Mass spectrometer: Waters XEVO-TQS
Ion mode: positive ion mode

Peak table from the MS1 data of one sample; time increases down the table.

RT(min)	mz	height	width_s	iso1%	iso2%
4.74	150.144	3.1e6	151	-	-
4.74	158.277	3.0e6	27	-	-
4.74	227.566	3.0e6	29	-	-
4.74	308.953	2.6e6	16	-	-
4.74	222.635	2.5e6	14	-	-
4.78	217.256	4.2e6	29	-	-
4.78	283.212	3.4e6	22	-	-
4.78	181.075	2.7e6	27	-	-
4.78	221.739	2.7e6	27	-	-
4.81	238.388	5.3e6	43	-	-
4.81	322.720	3.2e6	33	-	-
4.81	322.592	3.1e6	16	-	-
4.84	161.287	5.0e6	35	-	-
4.84	147.711	4.9e6	49	-	-
4.84	250.939	4.0e6	27	-	-
4.84	177.553	3.1e6	41	-	-
4.84	181.011	2.8e6	18	-	-
4.84	309.081	2.7e6	31	-	-
4.88	238.324	7.8e6	51	-	-
4.88	161.223	4.3e6	41	-	-
4.88	310.938	4.1e6	45	-	-
4.88	199.006	3.8e6	147	-	-
4.88	199.262	3.6e6	124	-	-
4.88	294.482	3.4e6	10	-	-
4.88	117.995	3.1e6	39	-	-
4.88	324.385	3.1e6	18	-	-
4.88	311.386	3.0e6	29	-	-
4.88	193.883	2.8e6	20	-	-
4.95	236.979	5.2e6	49	-	-
4.95	237.043	5.1e6	39	-	-
4.95	251.323	5.0e6	20	-	-
4.95	237.107	4.7e6	59	-	-
4.95	281.355	4.5e6	71	-	-
4.95	251.259	4.1e6	18	-	-
4.95	237.300	3.9e6	53	-	-
4.95	216.680	3.4e6	24	-	-
4.95	171.533	3.4e6	151	-	-
4.95	311.450	3.3e6	65	-	-
4.95	322.976	3.3e6	47	-	-
4.95	250.811	3.1e6	12	-	-
4.98	236.211	2.7e7	96	-	-
4.98	233.649	2.3e7	96	-	-
4.98	237.620	8.0e6	86	-	-
4.98	237.684	7.9e6	96	-	-
4.98	237.171	5.1e6	37	-	-
4.98	283.148	4.6e6	47	-	-
4.98	322.656	4.3e6	41	-	-
4.98	216.936	4.3e6	24	-	-
4.98	222.379	4.2e6	73	-	-
4.98	177.169	3.8e6	16	-	-
4.98	238.452	3.7e6	14	-	-
4.98	283.020	3.5e6	14	-	-
4.98	327.074	3.3e6	39	-	-
5.01	233.393	1.3e7	59	-	-
5.01	178.193	8.5e6	114	-	-
5.01	177.617	5.3e6	43	-	-
5.01	158.213	4.6e6	20	-	-
5.01	161.031	4.5e6	24	-	-
5.01	250.491	4.4e6	16	-	-
5.01	278.282	4.3e6	20	-	-
5.01	88.279	4.3e6	55	-	-
5.01	148.223	4.1e6	16	-	-
5.01	251.003	3.7e6	37	-	-
5.01	249.658	3.5e6	14	-	-
5.01	179.282	3.3e6	31	-	-
5.01	234.610	3.1e6	37	-	-
5.05	236.083	3.3e7	86	-	-
5.05	235.763	3.1e7	86	-	-
5.05	235.955	2.8e7	94	-	-
5.05	233.585	2.3e7	94	-	-
5.05	233.521	1.9e7	94	-	-
5.05	236.467	1.2e7	69	-	-
5.05	237.556	7.4e6	47	-	-
5.05	236.659	6.1e6	37	-	-
5.05	147.839	5.4e6	57	-	-
5.05	237.235	4.8e6	47	-	-
5.05	178.514	4.7e6	77	-	-
5.05	309.017	4.2e6	14	-	-
5.05	267.012	4.1e6	16	-	-
5.05	325.089	3.9e6	45	-	-
5.05	277.193	3.9e6	18	-	-
5.05	269.125	3.6e6	22	-	-
5.08	236.019	3.0e7	94	-	-
5.08	235.699	2.7e7	98	-	-
5.08	236.275	2.6e7	92	-	-
5.08	233.714	2.5e7	96	-	-
5.08	235.571	2.1e7	96	-	-
5.08	234.226	2.0e7	108	-	-
5.08	236.595	7.9e6	43	-	-
5.08	236.723	6.7e6	43	-	-
5.08	237.492	6.1e6	57	-	-
5.08	463.967	5.9e6	14	-	-
5.08	234.546	5.7e6	53	-	-
5.08	234.994	5.6e6	20	-	-
5.08	266.948	5.0e6	29	-	-
5.08	236.915	4.9e6	51	-	-
5.08	178.578	4.0e6	88	-	-
5.08	235.058	3.8e6	39	-	-
5.08	147.583	3.8e6	55	-	-
5.08	239.285	3.5e6	45	-	-
5.08	295.763	3.2e6	39	-	-
5.08	234.738	3.2e6	29	-	-
5.11	292.625	5.2e6	59	-	-
5.11	193.755	5.2e6	27	-	-
5.11	281.099	4.7e6	57	-	-
5.11	180.115	4.3e6	14	-	-
5.11	229.039	4.1e6	24	-	-
5.11	311.130	3.6e6	37	-	-
5.11	198.814	3.1e6	20	-	-
5.15	235.891	2.8e7	94	-	-
5.15	236.339	2.3e7	69	-	-
5.15	508.081	8.8e6	14	-	-
5.15	508.209	8.5e6	12	-	-
5.15	237.876	8.1e6	90	-	-
5.15	508.273	8.0e6	14	-	-
5.15	508.657	7.7e6	12	-	-
5.15	508.465	7.6e6	14	-	-
5.15	508.849	7.4e6	12	-	-
5.15	508.914	7.3e6	12	-	-
5.15	508.337	7.3e6	14	-	-
5.15	508.145	6.9e6	12	-	-
5.15	507.889	6.3e6	14	-	-
5.15	194.395	5.8e6	24	-	-
5.15	237.428	5.5e6	57	-	-
5.15	281.035	5.4e6	47	-	-
5.15	324.705	4.8e6	45	-	-
5.15	221.867	4.5e6	57	-	-
5.15	182.484	4.4e6	47	-	-
5.15	311.194	4.3e6	49	-	-
5.15	323.040	4.2e6	35	-	-
5.15	322.784	4.1e6	43	-	-
5.15	222.059	3.8e6	82	-	-
5.15	179.986	3.2e6	14	-	-
5.15	310.874	3.1e6	41	-	-
5.18	236.147	3.0e7	90	-	-
5.18	235.827	2.9e7	92	-	-
5.18	233.970	2.6e7	92	-	-
5.18	233.842	2.6e7	94	-	-
5.18	233.906	2.5e7	96	-	-
5.18	233.778	2.5e7	100	-	-
5.18	234.162	2.4e7	94	-	-
5.18	234.290	2.0e7	96	-	-
5.18	235.507	1.9e7	98	-	-
5.18	236.403	1.8e7	86	-	-
5.18	234.418	1.2e7	88	-	-
5.18	236.531	9.6e6	53	-	-
5.18	238.068	8.6e6	73	-	-
5.18	237.748	8.2e6	94	-	-
5.18	508.017	8.0e6	14	-	-
5.18	507.953	7.8e6	12	-	-
5.18	237.940	7.7e6	96	-	-
5.18	238.004	7.3e6	53	-	-
5.18	238.260	7.3e6	49	-	-
5.18	237.812	7.2e6	90	-	-
5.18	508.529	6.7e6	12	-	-
5.18	508.401	6.1e6	10	-	-
5.18	508.785	6.0e6	14	-	-
5.18	234.802	5.9e6	29	-	-
5.18	508.593	5.4e6	14	-	-
5.18	311.258	3.4e6	100	-	-
5.18	180.371	3.4e6	12	-	-
5.18	218.985	2.8e6	20	-	-
5.22	552.194	1.4e7	10	-	-
5.22	552.258	1.4e7	12	-	-
5.22	552.450	1.4e7	12	-	-
5.22	552.514	1.3e7	12	-	-
5.22	552.130	1.3e7	12	-	-
5.22	552.322	1.3e7	12	-	-
5.22	552.386	1.3e7	12	-	-
5.22	551.938	1.2e7	12	-	-
5.22	552.962	1.1e7	10	-	-
5.22	552.770	1.1e7	12	-	-
5.22	552.002	1.1e7	12	-	-
5.22	552.642	9.8e6	10	-	-
5.22	552.898	9.7e6	10	-	-
5.22	552.578	9.5e6	12	-	-
5.22	552.834	9.3e6	12	-	-
5.22	551.874	9.2e6	12	-	-
5.22	552.706	8.5e6	10	-	-
5.22	553.090	7.5e6	10	-	-
5.22	235.122	4.6e6	22	-	-
5.22	88.151	4.2e6	12	-	-
5.22	322.848	4.1e6	20	-	-
5.22	179.154	3.7e6	29	-	-
5.22	199.390	3.6e6	59	-	-
5.25	235.442	1.4e7	96	-	-
5.25	552.066	1.1e7	12	-	-
5.25	182.164	6.1e6	57	-	-
5.25	553.026	6.0e6	10	-	-
5.25	214.119	4.9e6	10	-	-
5.25	118.252	4.3e6	14	-	-
5.25	325.281	3.9e6	39	-	-
5.25	327.010	3.9e6	29	-	-
5.25	56.129	3.7e6	16	-	-
5.28	596.434	1.9e7	12	-	-
5.28	596.050	1.7e7	8	-	-
5.28	596.370	1.6e7	8	-	-
5.28	596.306	1.6e7	8	-	-
5.28	596.114	1.5e7	8	-	-
5.28	595.986	1.5e7	8	-	-
5.28	596.498	1.5e7	8	-	-
5.28	596.178	1.5e7	8	-	-
5.28	596.242	1.4e7	10	-	-
5.28	595.922	1.3e7	8	-	-
5.28	596.690	1.3e7	10	-	-
5.28	596.562	1.2e7	10	-	-
5.28	596.946	1.2e7	8	-	-
5.28	597.011	1.1e7	10	-	-
5.28	595.858	1.1e7	10	-	-
5.28	596.882	1.1e7	10	-	-
5.28	181.908	6.4e6	39	-	-
5.28	182.100	5.8e6	49	-	-
5.28	182.420	5.4e6	59	-	-
5.28	213.926	4.9e6	8	-	-
5.28	214.054	4.8e6	10	-	-
5.28	293.649	4.2e6	63	-	-
5.32	640.418	2.6e7	8	-	-
5.32	640.354	2.4e7	10	-	-
5.32	640.290	2.4e7	12	-	-
5.32	640.098	2.4e7	10	-	-
5.32	640.546	2.2e7	10	-	-
5.32	640.610	2.2e7	10	-	-
5.32	640.226	2.1e7	10	-	-
5.32	639.970	2.1e7	10	-	-
5.32	640.482	2.1e7	10	-	-
5.32	640.034	2.1e7	10	-	-
5.32	640.674	2.0e7	10	-	-
5.32	640.866	1.9e7	10	-	-
5.32	639.906	1.8e7	10	-	-
5.32	640.802	1.8e7	10	-	-
5.32	640.994	1.7e7	10	-	-
5.32	640.738	1.7e7	10	-	-
5.32	641.122	1.4e7	10	-	-
5.32	210.212	1.3e7	12	-	-
5.32	100.448	5.9e6	53	-	-
5.32	226.926	5.7e6	53	-	-
5.32	87.959	5.4e6	39	-	-
5.35	684.209	3.0e7	10	-	-
5.35	684.145	2.9e7	10	-	-
5.35	684.337	2.7e7	10	-	-
5.35	684.273	2.7e7	10	-	-
5.35	684.401	2.6e7	10	-	-
5.35	684.017	2.6e7	10	-	-
5.35	684.465	2.5e7	10	-	-
5.35	683.953	2.5e7	10	-	-
5.35	684.081	2.5e7	10	-	-
5.35	684.593	2.5e7	10	-	-
5.35	683.889	2.3e7	10	-	-
5.35	684.913	2.3e7	8	-	-
5.35	684.657	2.2e7	10	-	-
5.35	684.529	2.2e7	12	-	-
5.35	684.977	2.1e7	8	-	-
5.35	684.849	1.9e7	12	-	-
5.35	194.139	6.0e6	35	-	-
5.39	295.122	3.8e7	18	-	-
5.39	295.186	3.6e7	18	-	-
5.39	294.930	3.6e7	18	-	-
5.39	295.058	3.6e7	18	-	-
5.39	295.250	3.5e7	18	-	-
5.39	728.447	3.3e7	10	-	-
5.39	728.191	3.1e7	10	-	-
5.39	728.511	3.0e7	10	-	-
5.39	728.703	2.8e7	8	-	-
5.39	727.999	2.7e7	10	-	-
5.39	728.255	2.6e7	10	-	-
5.39	295.506	2.4e7	18	-	-
5.39	295.570	2.3e7	18	-	-
5.39	729.088	2.3e7	10	-	-
5.39	295.634	1.4e7	20	-	-
5.39	235.378	1.3e7	57	-	-
5.39	296.211	9.3e6	20	-	-
5.39	295.763	8.5e6	14	-	-
5.39	294.482	8.1e6	27	-	-
5.39	296.403	7.3e6	16	-	-
5.39	295.827	7.1e6	22	-	-
5.39	296.339	7.0e6	18	-	-
5.39	295.891	6.1e6	20	-	-
5.39	194.331	4.9e6	57	-	-
5.42	294.994	4.5e7	18	-	-
5.42	295.378	3.5e7	18	-	-
5.42	295.314	3.4e7	18	-	-
5.42	294.866	3.3e7	18	-	-
5.42	294.802	3.2e7	18	-	-
5.42	294.738	3.2e7	18	-	-
5.42	772.046	3.2e7	6	-	-
5.42	772.302	3.1e7	6	-	-
5.42	772.238	2.9e7	6	-	-
5.42	772.173	2.9e7	6	-	-
5.42	294.674	2.8e7	18	-	-
5.42	294.610	2.8e7	16	-	-
5.42	295.442	2.7e7	18	-	-
5.42	234.034	2.5e7	94	-	-
5.42	771.981	2.4e7	6	-	-
5.42	234.098	2.4e7	94	-	-
5.42	772.622	2.3e7	6	-	-
5.42	235.635	2.1e7	98	-	-
5.42	233.457	1.6e7	86	-	-
5.42	294.546	1.5e7	16	-	-
5.42	295.699	1.1e7	24	-	-
5.42	296.019	7.4e6	16	-	-
5.42	296.147	7.3e6	18	-	-
5.42	296.083	7.2e6	12	-	-
5.42	296.275	6.9e6	10	-	-
5.42	194.011	6.6e6	53	-	-
5.42	324.961	5.5e6	57	-	-
5.42	295.955	5.3e6	18	-	-
5.45	816.604	2.4e7	6	-	-
5.45	816.284	2.3e7	8	-	-
5.45	816.540	2.2e7	8	-	-
5.45	816.411	2.1e7	6	-	-
5.45	816.348	2.1e7	6	-	-
5.45	219.305	2.0e7	8	-	-
5.45	816.732	2.0e7	6	-	-
5.45	816.027	1.9e7	6	-	-
5.45	219.113	1.7e7	12	-	-
5.45	218.985	1.7e7	10	-	-
5.45	218.921	1.7e7	10	-	-
5.45	219.177	1.7e7	10	-	-
5.45	219.049	1.7e7	12	-	-
5.45	218.857	1.7e7	12	-	-
5.45	219.434	1.5e7	8	-	-
5.45	219.369	1.5e7	8	-	-
5.45	219.241	1.4e7	14	-	-
5.45	219.498	1.3e7	8	-	-
5.45	280.651	8.7e6	120	-	-
5.45	219.562	8.5e6	8	-	-
5.45	157.957	8.1e6	12	-	-
5.45	158.213	7.2e6	10	-	-
5.45	280.843	6.4e6	49	-	-
5.45	281.227	6.3e6	45	-	-
5.45	280.971	6.2e6	65	-	-
5.45	170.893	4.9e6	71	-	-
5.49	461.598	2.0e7	6	-	-
5.49	218.793	1.2e7	16	-	-
5.49	281.099	7.3e6	29	-	-
5.49	158.405	7.3e6	14	-	-
5.49	158.085	6.6e6	18	-	-
5.49	177.745	6.0e6	128	-	-
5.49	278.410	6.0e6	55	-	-
5.52	144.316	1.3e7	100	-	-
5.52	292.625	7.1e6	39	-	-
5.52	227.182	6.5e6	61	-	-
5.52	233.329	5.0e6	65	-	-
5.56	234.354	1.8e7	84	-	-
5.56	293.393	1.3e7	49	-	-
5.56	148.863	1.3e7	27	-	-
5.56	293.329	1.2e7	47	-	-
5.56	149.120	1.1e7	33	-	-
5.56	149.184	1.1e7	33	-	-
5.56	149.055	1.1e7	33	-	-
5.56	148.927	1.0e7	33	-	-
5.56	293.521	1.0e7	49	-	-
5.56	149.312	9.4e6	16	-	-
5.56	148.735	9.4e6	27	-	-
5.56	148.799	9.2e6	37	-	-
5.56	292.689	8.3e6	65	-	-
5.56	280.779	7.2e6	71	-	-
5.56	293.649	7.2e6	35	-	-
5.56	235.314	7.0e6	55	-	-
5.59	177.809	7.7e6	106	-	-
5.59	177.937	7.4e6	126	-	-
5.59	238.132	6.7e6	94	-	-
5.59	193.883	6.5e6	57	-	-
5.59	178.514	6.3e6	35	-	-
5.59	194.203	6.2e6	63	-	-
5.62	227.822	1.0e8	8	-	-
5.62	250.043	9.6e7	8	-	-
5.62	228.591	9.5e7	8	-	-
5.62	250.299	9.3e7	8	-	-
5.62	250.107	9.2e7	8	-	-
5.62	250.235	9.2e7	8	-	-
5.62	227.758	8.9e7	8	-	-
5.62	249.914	8.8e7	8	-	-
5.62	250.363	8.4e7	8	-	-
5.62	250.171	8.1e7	8	-	-
5.62	250.427	7.9e7	8	-	-
5.62	249.850	7.8e7	8	-	-
5.62	249.978	7.7e7	8	-	-
5.62	228.655	7.4e7	8	-	-
5.62	227.694	7.1e7	8	-	-
5.62	249.786	6.8e7	8	-	-
5.62	250.491	6.4e7	8	-	-
5.62	250.555	5.9e7	8	-	-
5.62	249.722	5.6e7	8	-	-
5.62	250.619	5.0e7	8	-	-
5.62	228.719	4.7e7	8	-	-
5.62	249.658	3.9e7	8	-	-
5.62	250.683	3.8e7	8	-	-
5.62	228.783	3.4e7	8	-	-
5.62	229.295	3.0e7	8	-	-
5.62	227.630	3.0e7	8	-	-
5.62	228.847	2.7e7	8	-	-
5.62	229.231	2.7e7	8	-	-
5.62	229.039	2.6e7	8	-	-
5.62	229.167	2.5e7	8	-	-
5.62	229.423	2.5e7	8	-	-
5.62	250.747	2.4e7	8	-	-
5.62	229.359	2.4e7	10	-	-
5.62	228.975	2.4e7	10	-	-
5.62	229.487	2.2e7	8	-	-
